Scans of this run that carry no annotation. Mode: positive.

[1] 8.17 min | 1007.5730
ProductMz, norm. int.
204.0561, 0.06
237.1098, 0.07
342.7667, 0.09
359.2548, 0.08
385.2644, 0.08
679.3309, 0.09
680.3506, 0.10
705.3705, 0.07
731.3439, 0.11
1007.5637, 1.00

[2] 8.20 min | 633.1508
ProductMz, norm. int.
223.0636, 0.12
225.0442, 0.17
226.0621, 0.07
287.0063, 0.09
299.0632, 0.11
301.0615, 0.09
302.0517, 0.07
355.0663, 0.09
357.0620, 0.13
633.1506, 1.00

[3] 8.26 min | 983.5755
ProductMz, norm. int.
109.1061, 0.06
190.9054, 0.08
284.8079, 0.07
681.3511, 0.14
682.3477, 0.07
705.3607, 0.17
706.3613, 0.08
822.5109, 0.07
981.5723, 0.12
983.5705, 1.00

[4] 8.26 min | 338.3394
ProductMz, norm. int.
119.9640, 0.05
133.1049, 0.11
135.1087, 0.07
149.0227, 0.05
165.9851, 0.06
177.1772, 0.05
256.2627, 1.00
257.2652, 0.13
279.1230, 0.07
338.3376, 0.15

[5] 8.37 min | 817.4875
ProductMz, norm. int.
127.0363, 0.02
161.1336, 0.02
243.0798, 0.06
244.0868, 0.02
515.2576, 0.37
516.2593, 0.11
543.2095, 0.02
543.2910, 0.24
544.2874, 0.05
817.4808, 1.00

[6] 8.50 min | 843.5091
ProductMz, norm. int.
131.0844, 0.04
161.1266, 0.05
243.0846, 0.09
331.2269, 0.04
351.2317, 0.05
515.2601, 0.44
516.2643, 0.16
569.3072, 0.31
570.3001, 0.06
843.5026, 1.00

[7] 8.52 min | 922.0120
ProductMz, norm. int.
163.0731, 0.06
169.0518, 0.06
225.0653, 0.07
269.1252, 0.11
284.7997, 0.07
424.0867, 0.07
440.9418, 0.07
585.6118, 0.07
677.9659, 0.08
922.0112, 1.00

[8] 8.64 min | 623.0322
ProductMz, norm. int.
331.9485, 0.14
393.9659, 0.30
413.9745, 0.17
415.9666, 0.16
455.9831, 0.24
475.9911, 0.26
477.9868, 0.48
540.0029, 1.00
558.0161, 0.35
623.0304, 0.87

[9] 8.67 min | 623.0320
ProductMz, norm. int.
393.9676, 0.25
413.9754, 0.13
415.9697, 0.12
455.9865, 0.16
475.9905, 0.24
477.9873, 0.35
540.0045, 1.00
541.0060, 0.12
558.0143, 0.36
623.0308, 0.71

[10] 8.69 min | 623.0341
ProductMz, norm. int.
393.9690, 0.25
413.9732, 0.16
415.9722, 0.17
455.9857, 0.19
475.9920, 0.22
477.9887, 0.35
540.0040, 1.00
541.0078, 0.11
558.0139, 0.35
623.0305, 0.81

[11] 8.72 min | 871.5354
ProductMz, norm. int.
105.0732, 0.04
262.8634, 0.05
293.9877, 0.04
385.2748, 0.09
543.2244, 0.05
543.2918, 0.18
544.2964, 0.04
569.3069, 0.27
570.2943, 0.08
871.5398, 1.00

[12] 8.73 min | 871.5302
ProductMz, norm. int.
241.1372, 0.04
386.2789, 0.04
543.2915, 0.16
544.2891, 0.05
545.2883, 0.04
563.4250, 0.04
569.2715, 0.07
569.3064, 0.26
570.3101, 0.08
871.5357, 1.00

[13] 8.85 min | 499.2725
ProductMz, norm. int.
153.0070, 0.06
253.1116, 0.08
284.8150, 0.09
285.8107, 0.08
497.2708, 0.06
497.3912, 1.00
499.2669, 0.89

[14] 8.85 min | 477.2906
ProductMz, norm. int.
109.1016, 0.04
137.1337, 0.07
147.1125, 0.06
177.1624, 0.03
253.0409, 1.00
254.0448, 0.08
309.1034, 0.44
310.1081, 0.05
365.1647, 0.15
366.1623, 0.05

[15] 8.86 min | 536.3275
ProductMz, norm. int.
253.0420, 0.89
254.0428, 0.15
282.2821, 0.13
309.1027, 1.00
310.1105, 0.12
327.1181, 0.07
365.1660, 0.75
366.1723, 0.18
367.1723, 0.04
499.2674, 0.05

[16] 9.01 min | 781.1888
ProductMz, norm. int.
223.0624, 0.09
226.0391, 0.07
299.0648, 0.10
301.0589, 0.07
355.0700, 0.07
356.0682, 0.13
357.0656, 0.09
358.0649, 0.07
359.0276, 0.06
781.1893, 1.00

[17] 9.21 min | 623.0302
ProductMz, norm. int.
331.9579, 0.12
393.9741, 0.21
413.9812, 0.16
415.9768, 0.17
455.9896, 0.23
475.9972, 0.25
477.9921, 0.43
540.0121, 1.00
541.0128, 0.12
558.0218, 0.36

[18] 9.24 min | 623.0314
ProductMz, norm. int.
393.9714, 0.28
413.9742, 0.16
415.9717, 0.14
455.9818, 0.20
475.9947, 0.25
477.9894, 0.37
540.0051, 1.00
541.0125, 0.12
558.0197, 0.32
623.0332, 0.85

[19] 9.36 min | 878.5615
ProductMz, norm. int.
124.9992, 0.09
175.1212, 0.06
184.0708, 1.00
187.0432, 0.07
190.8981, 0.13
191.1813, 0.07
211.1250, 0.06
268.1497, 0.07
423.2601, 0.06
547.3456, 0.06

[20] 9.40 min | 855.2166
ProductMz, norm. int.
190.8999, 0.19
287.0068, 0.12
299.0639, 0.15
300.0588, 0.23
301.0548, 0.13
355.0693, 0.19
356.0751, 0.21
359.0309, 0.18
361.0306, 0.13
855.2112, 1.00

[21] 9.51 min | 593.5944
ProductMz, norm. int.
140.9793, 0.05
190.8976, 0.06
256.0751, 0.06
309.2969, 0.08
309.3241, 0.17
310.3102, 1.00
311.3134, 0.15
327.3335, 0.14
338.3426, 0.07
590.4045, 0.05

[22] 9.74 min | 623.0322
ProductMz, norm. int.
331.9507, 0.18
351.9594, 0.16
393.9730, 0.30
413.9767, 0.23
455.9784, 0.24
475.9937, 0.21
477.9855, 0.44
540.0035, 1.00
558.0100, 0.30
623.0317, 0.86

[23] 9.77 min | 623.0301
ProductMz, norm. int.
331.9589, 0.14
393.9713, 0.23
413.9819, 0.15
455.9867, 0.31
475.9955, 0.19
477.9911, 0.40
540.0060, 1.00
541.0104, 0.15
558.0170, 0.47
623.0321, 0.99

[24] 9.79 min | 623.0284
ProductMz, norm. int.
331.9509, 0.17
393.9700, 0.36
413.9767, 0.17
455.9870, 0.20
475.9868, 0.37
477.9908, 0.36
540.0057, 1.00
541.0026, 0.18
558.0207, 0.42
623.0300, 0.93

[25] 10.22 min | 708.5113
ProductMz, norm. int.
439.1967, 0.10
495.2655, 0.85
496.2697, 0.22
551.3301, 1.00
552.3315, 0.27
607.3887, 0.73
608.3939, 0.33
609.3918, 0.11
663.4554, 0.47
664.4623, 0.15

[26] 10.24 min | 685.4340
ProductMz, norm. int.
685.4316, 1.00

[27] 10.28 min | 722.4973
ProductMz, norm. int.
439.2078, 0.17
495.2675, 0.30
496.2798, 0.10
551.3337, 0.27
552.3289, 0.13
607.2012, 0.10
607.3918, 0.23
663.4349, 0.14
685.3430, 0.11
685.4372, 1.00

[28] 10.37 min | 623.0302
ProductMz, norm. int.
289.9381, 0.22
393.9697, 0.20
455.9830, 0.30
457.9815, 0.19
475.9944, 0.50
477.9797, 0.32
540.0071, 1.00
541.0187, 0.24
558.0278, 0.25
623.0358, 0.75

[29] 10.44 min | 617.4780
ProductMz, norm. int.
169.0837, 0.04
228.9225, 0.03
235.0256, 0.04
305.9671, 0.03
320.0800, 0.04
455.9829, 0.04
559.5143, 1.00
560.5170, 0.29
561.5186, 0.10
615.5739, 0.10

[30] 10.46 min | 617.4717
ProductMz, norm. int.
132.9870, 0.08
175.0371, 0.08
213.0139, 0.08
245.1130, 0.09
557.9932, 0.11
559.4169, 0.10
559.5174, 1.00
560.5194, 0.61
561.5226, 0.08
615.5835, 0.18

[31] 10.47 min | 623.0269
ProductMz, norm. int.
269.9835, 0.21
287.9304, 0.19
393.9532, 0.27
413.9628, 0.25
415.9622, 0.41
455.9779, 0.27
477.9893, 0.39
539.9969, 1.00
558.0090, 0.59
623.0268, 0.91

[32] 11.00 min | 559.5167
ProductMz, norm. int.
107.9669, 0.06
132.9957, 0.07
158.9637, 0.16
216.9264, 0.09
218.9171, 0.10
226.9501, 0.10
289.1651, 0.08
351.1952, 0.07
501.3884, 0.10
559.5146, 1.00

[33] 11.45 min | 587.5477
ProductMz, norm. int.
123.0828, 0.01
162.0494, 0.01
175.0424, 0.01
176.0642, 0.01
226.9453, 0.01
234.0651, 0.01
316.9734, 0.01
519.2281, 0.01
519.2781, 0.01
587.5408, 1.00

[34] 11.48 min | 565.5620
ProductMz, norm. int.
158.9619, 0.10
226.9479, 0.23
281.2971, 0.22
282.2792, 1.00
283.2762, 0.11
299.3052, 0.10
309.3264, 0.15
310.3099, 0.97
311.3126, 0.17
327.3361, 0.20

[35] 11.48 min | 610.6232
ProductMz, norm. int.
281.2914, 0.20
282.2773, 1.00
283.2787, 0.15
299.3087, 0.23
300.3096, 0.11
309.3266, 0.21
310.3114, 0.58
311.3190, 0.11
327.3398, 0.36
328.3395, 0.14

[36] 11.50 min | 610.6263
ProductMz, norm. int.
240.9618, 0.08
281.2823, 0.10
282.2773, 1.00
283.2833, 0.22
299.3031, 0.45
309.3273, 0.17
310.3095, 0.81
311.3102, 0.16
327.3331, 0.23
565.5645, 0.08

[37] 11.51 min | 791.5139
ProductMz, norm. int.
158.9637, 0.43
161.0918, 0.08
226.9502, 0.62
243.9450, 0.08
259.1241, 0.08
332.9687, 0.08
587.5508, 1.00
588.4721, 0.10
588.5499, 0.50
589.5670, 0.09

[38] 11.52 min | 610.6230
ProductMz, norm. int.
281.2550, 0.06
281.2903, 0.16
282.2791, 0.65
283.2804, 0.12
299.3122, 0.30
309.3225, 0.24
310.3113, 1.00
311.3115, 0.28
327.3408, 0.55
566.5676, 0.07

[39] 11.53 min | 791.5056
ProductMz, norm. int.
158.9654, 0.67
226.9520, 0.30
245.1002, 0.07
298.9650, 0.07
327.1396, 0.07
441.0556, 0.07
452.9215, 0.07
587.4714, 0.08
587.5492, 1.00
588.5522, 0.39

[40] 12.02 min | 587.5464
ProductMz, norm. int.
137.0575, 0.06
147.9828, 0.08
184.8855, 0.11
184.9767, 0.06
203.0617, 0.05
237.8976, 0.06
271.1155, 0.06
281.0013, 0.07
323.1527, 0.08
587.5499, 1.00

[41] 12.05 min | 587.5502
ProductMz, norm. int.
158.9591, 0.10
168.9825, 0.08
177.0094, 0.09
184.8914, 0.10
188.9991, 0.08
203.0508, 0.07
245.0240, 0.08
286.9833, 0.08
519.1662, 0.08
587.5447, 1.00

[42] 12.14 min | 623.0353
ProductMz, norm. int.
289.9408, 0.18
331.9528, 0.14
393.9677, 0.25
415.9750, 0.19
455.9813, 0.23
475.9948, 0.28
477.9888, 0.45
540.0040, 1.00
558.0112, 0.26
623.0334, 0.79

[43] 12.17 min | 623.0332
ProductMz, norm. int.
184.8905, 0.13
393.9693, 0.25
413.9817, 0.17
455.9886, 0.23
475.9851, 0.24
477.9863, 0.56
540.0080, 1.00
541.0012, 0.15
558.0185, 0.26
623.0338, 0.80

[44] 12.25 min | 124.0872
ProductMz, norm. int.
107.0559, 0.15
108.0639, 0.07
122.0977, 0.10
124.0848, 1.00

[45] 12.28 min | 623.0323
ProductMz, norm. int.
331.9525, 0.10
393.9679, 0.25
415.9705, 0.18
455.9870, 0.22
475.9914, 0.25
477.9870, 0.37
540.0053, 1.00
541.0032, 0.11
558.0125, 0.26
623.0302, 0.81

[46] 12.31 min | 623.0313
ProductMz, norm. int.
331.9520, 0.17
393.9700, 0.20
413.9733, 0.14
415.9688, 0.19
455.9849, 0.28
475.9955, 0.24
477.9899, 0.34
540.0060, 1.00
558.0117, 0.32
623.0320, 0.86

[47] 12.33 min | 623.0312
ProductMz, norm. int.
393.9702, 0.26
413.9769, 0.16
415.9697, 0.11
455.9843, 0.21
475.9938, 0.26
477.9876, 0.42
540.0049, 1.00
541.0073, 0.14
558.0159, 0.31
623.0314, 0.96

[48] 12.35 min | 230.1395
ProductMz, norm. int.
107.0615, 0.38
118.9672, 0.14
124.0855, 0.53
125.0896, 0.06
148.0886, 0.25
149.0824, 0.26
150.9585, 0.13
172.0838, 0.08
189.1135, 0.12
230.1374, 1.00

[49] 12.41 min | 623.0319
ProductMz, norm. int.
331.9548, 0.15
393.9711, 0.24
413.9771, 0.16
415.9713, 0.14
455.9852, 0.20
475.9932, 0.27
477.9890, 0.39
540.0062, 1.00
558.0174, 0.36
623.0336, 0.83

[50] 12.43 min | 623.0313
ProductMz, norm. int.
331.9551, 0.15
393.9715, 0.31
413.9789, 0.15
455.9879, 0.23
475.9953, 0.26
477.9917, 0.42
540.0071, 1.00
541.0082, 0.13
558.0182, 0.36
623.0338, 0.79

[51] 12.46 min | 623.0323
ProductMz, norm. int.
331.9531, 0.13
393.9711, 0.26
413.9764, 0.15
415.9725, 0.16
455.9876, 0.23
475.9933, 0.19
477.9898, 0.45
540.0065, 1.00
558.0189, 0.33
623.0333, 0.83

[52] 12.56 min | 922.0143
ProductMz, norm. int.
226.8877, 0.05
282.8798, 0.08
286.8905, 0.04
301.1377, 0.08
307.9372, 0.05
622.0364, 0.07
808.6150, 0.05
856.4980, 0.04
916.9890, 0.04
922.0154, 1.00

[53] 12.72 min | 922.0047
ProductMz, norm. int.
266.9172, 0.05
282.8877, 0.07
301.1415, 0.11
302.1479, 0.06
576.6729, 0.05
622.0229, 0.09
647.4808, 0.06
677.9717, 0.05
739.9687, 0.06
922.0142, 1.00

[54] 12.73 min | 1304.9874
ProductMz, norm. int.
622.0285, 0.06
683.9531, 0.11
685.9480, 0.06
701.9645, 1.00
702.9604, 0.15
703.9556, 0.39
704.9583, 0.04
711.9666, 0.08
713.9650, 0.03
724.9711, 0.05

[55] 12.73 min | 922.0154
ProductMz, norm. int.
178.9729, 0.07
250.9436, 0.06
264.8709, 0.06
282.8813, 0.08
301.1365, 0.11
622.0302, 0.08
677.9564, 0.05
705.9677, 0.06
920.3742, 0.04
922.0101, 1.00

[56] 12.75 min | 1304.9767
ProductMz, norm. int.
622.0364, 0.07
683.9561, 0.13
685.9543, 0.08
701.9586, 1.00
702.9476, 0.17
703.9551, 0.50
704.9596, 0.05
711.9622, 0.15
724.9749, 0.06
1304.9703, 0.15

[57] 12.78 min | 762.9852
ProductMz, norm. int.
540.0083, 0.32
602.0214, 0.34
603.0408, 0.19
609.9474, 0.17
677.9665, 1.00
678.9639, 0.25
693.9617, 0.17
695.9727, 0.88
721.9573, 0.59
739.9666, 0.85

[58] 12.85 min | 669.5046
ProductMz, norm. int.
348.1700, 0.02
477.9890, 0.03
519.9927, 0.02
539.9960, 0.07
602.0261, 0.11
621.8908, 0.02
622.0282, 1.00
623.0295, 0.18
624.0278, 0.05
649.4777, 0.02

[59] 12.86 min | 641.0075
ProductMz, norm. int.
270.9969, 0.14
276.9512, 0.14
379.9506, 0.14
423.9003, 0.14
485.6942, 0.22
528.1570, 0.14
552.9502, 0.14
556.7744, 0.17
602.0256, 1.00
603.0358, 0.27

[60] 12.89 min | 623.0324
ProductMz, norm. int.
393.9693, 0.22
413.9758, 0.14
415.9725, 0.15
455.9863, 0.18
475.9928, 0.22
477.9884, 0.41
540.0052, 1.00
541.0090, 0.14
558.0158, 0.35
623.0312, 0.93

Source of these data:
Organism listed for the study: Coral
Acquired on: Q Exactive
Study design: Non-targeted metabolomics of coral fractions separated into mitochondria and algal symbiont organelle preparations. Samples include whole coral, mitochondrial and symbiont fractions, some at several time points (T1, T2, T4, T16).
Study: Coral Organelles
